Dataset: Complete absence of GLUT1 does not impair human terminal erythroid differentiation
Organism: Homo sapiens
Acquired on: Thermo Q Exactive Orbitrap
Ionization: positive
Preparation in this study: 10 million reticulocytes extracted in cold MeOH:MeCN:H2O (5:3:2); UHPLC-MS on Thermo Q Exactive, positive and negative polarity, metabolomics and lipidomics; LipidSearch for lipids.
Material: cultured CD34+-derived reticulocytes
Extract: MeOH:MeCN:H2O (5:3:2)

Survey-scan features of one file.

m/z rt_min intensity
324.0734 2.41 2.1e4
104.1073 2.41 2.0e4
177.0395 2.41 1.6e4
326.3411 2.41 1.5e4
352.2905 2.41 1.4e4
289.1764 2.41 1.0e4
797.5853 2.41 9.7e3
185.1144 2.41 8.9e3
195.1224 2.41 7.6e3
207.0329 2.41 6.8e4
454.3730 2.41 6.8e4
489.1054 2.41 5.1e4
775.5413 2.41 5.1e4
459.3285 2.41 3.9e4
543.0700 2.41 3.7e4
340.3931 2.41 3.7e4
264.0897 2.41 3.5e4
738.5048 2.41 3.1e4
449.1124 2.41 2.6e4
838.5084 2.41 1.2e4
814.5302 2.41 1.1e4
399.7632 2.41 1.0e4
760.4883 2.41 9.3e3
783.5140 2.41 9.0e3
694.4640 2.41 8.9e3
751.5737 2.41 7.3e3
415.3022 2.42 6.7e4
410.3468 2.42 6.2e4
557.5030 2.42 5.9e4
495.3459 2.42 5.7e4
349.2942 2.42 3.4e4
147.0803 2.42 3.2e4
706.5364 2.42 2.8e4
380.2552 2.42 2.5e4
342.2775 2.42 1.6e4
848.5358 2.42 1.3e4
814.6228 2.42 1.0e4
803.5971 2.42 9.4e3
142.1105 2.42 7.9e3
697.5236 2.42 7.6e3
315.1668 2.42 6.7e3
327.2499 2.43 1.0e5
530.3231 2.43 5.1e4
305.2679 2.43 4.9e4
366.3207 2.43 4.5e4
322.2946 2.43 3.5e4
344.2883 2.43 1.9e4
604.3102 2.43 1.7e4
552.3051 2.43 1.4e4
415.3562 2.43 1.0e4
283.2237 2.44 9.3e4
261.2419 2.44 3.3e4
350.3257 2.44 2.2e4
228.2318 2.44 2.7e4
399.2711 2.44 1.6e4
259.2051 2.44 1.6e4
443.2940 2.44 1.4e4
545.3097 2.45 1.9e5
657.4345 2.45 1.4e5
601.3721 2.45 1.3e5
267.1221 2.45 9.4e4
323.1845 2.45 7.7e4
489.2471 2.45 5.5e4
107.0494 2.45 2.3e4
695.3900 2.46 1.7e5
702.4924 2.46 1.4e5
466.2919 2.46 4.0e4
558.3178 2.46 3.7e4
259.1688 2.46 2.4e4
309.2029 2.46 2.2e4
86.0606 2.46 1.5e4
814.6850 2.46 9.7e3
786.6518 2.46 9.6e3
98.9846 2.46 9.2e3
202.1084 2.46 9.1e3
841.5745 2.46 8.5e3
735.5712 2.46 8.4e3
115.0868 2.46 7.2e3
731.5990 2.46 7.0e3
118.0653 2.46 6.7e3
126.1026 2.47 8.2e4
251.0462 2.47 4.5e4
562.3254 2.47 4.1e4
153.1132 2.47 3.3e4
677.4009 2.47 3.0e4
155.1288 2.47 2.7e4
144.0654 2.47 1.9e4
140.1180 2.47 1.6e4
167.1289 2.47 1.5e4
824.5782 2.47 1.1e4
101.1077 2.47 1.1e4
488.2727 2.47 9.9e3
381.3285 2.47 7.1e3
157.0833 2.47 6.7e3
393.3078 2.48 3.1e4
371.3261 2.48 2.6e4
518.2984 2.48 2.2e4
614.3391 2.48 2.0e4
630.1713 2.48 8.9e3
111.5220 2.49 9.3e3
420.2135 2.49 2.0e5
149.0231 2.49 7.7e4
502.2901 2.49 1.1e4
482.2867 2.49 8.1e3
601.3517 2.50 1.9e5
561.3595 2.50 1.6e5
473.3439 2.50 1.3e5
505.2969 2.50 6.9e4
688.5188 2.50 4.1e4
480.3074 2.50 3.9e4
649.4482 2.50 2.6e4
693.4744 2.50 1.4e4
540.4458 2.50 1.3e4
728.5191 2.50 9.5e3
356.2932 2.50 8.2e3
554.1745 2.50 8.1e3
424.3622 2.51 2.5e5
644.4929 2.51 7.0e4
195.1224 2.51 5.0e4
401.3405 2.51 4.9e4
496.4196 2.51 3.1e4
239.1484 2.51 1.8e4
451.3617 2.51 1.3e4
385.2915 2.52 2.4e5
380.3361 2.52 2.4e5
600.4668 2.52 1.1e5
363.3096 2.52 9.5e4
408.3674 2.52 7.9e4
452.3934 2.52 4.6e4
605.4221 2.52 3.5e4
421.3392 2.52 2.7e4
407.3356 2.52 2.3e4
544.3387 2.52 1.5e4
771.6062 2.52 9.8e3
341.2655 2.53 2.0e5
556.4406 2.53 1.8e5
343.2851 2.53 1.7e5
336.3100 2.53 7.7e4
151.0962 2.53 7.2e4
364.3411 2.53 5.6e4
561.3953 2.53 5.3e4
399.3573 2.53 2.5e4
508.3025 2.53 2.4e4
397.3424 2.53 1.5e4
419.3241 2.53 1.3e4
107.0706 2.53 1.3e4
755.5683 2.53 1.1e4
224.9877 2.53 9.4e3
413.2860 2.53 9.0e3
130.0862 2.53 7.5e3
849.5394 2.53 7.1e3
731.6015 2.53 6.7e3
267.2675 2.53 6.4e3
512.4147 2.54 1.9e5
372.3576 2.54 1.1e5
517.3701 2.54 6.5e4
365.2557 2.54 3.7e4
312.3253 2.54 1.1e4
411.0928 2.54 8.5e3
406.7471 2.54 7.8e3
775.6012 2.54 5.9e3
336.3252 2.54 4.4e4
376.3177 2.54 2.7e4
813.5439 2.54 8.5e3
218.9194 2.54 6.5e3
552.3284 2.55 1.6e4
476.2737 2.55 9.1e3
315.1669 2.55 7.6e3
730.5368 2.56 5.7e3
319.2836 2.57 9.1e4
454.2918 2.57 3.1e4
707.5397 2.57 1.2e4
777.5552 2.57 8.1e3
839.5107 2.57 5.4e3
275.2575 2.58 5.5e4
352.3202 2.58 2.9e4
374.3021 2.58 2.2e4
746.5604 2.58 1.4e4
383.3298 2.58 1.2e4
818.5639 2.58 8.0e3
751.5724 2.58 6.6e3
433.2974 2.58 5.9e3
117.1024 2.58 5.8e3
229.1362 2.58 5.7e3
341.3155 2.59 2.5e5
363.2974 2.59 2.1e5
100.0635 2.59 1.6e5
297.2394 2.59 1.4e5
72.0690 2.59 1.0e5
163.0976 2.59 5.6e4
386.3732 2.59 4.8e4
111.0555 2.59 9.0e3
102.0747 2.59 6.0e3
73.0656 2.60 8.5e4
110.5220 2.60 2.4e4
702.5366 2.60 2.4e4
439.2298 2.60 1.7e4
215.0887 2.60 8.2e3
227.1248 2.60 5.6e3
80.9485 2.61 9.6e4
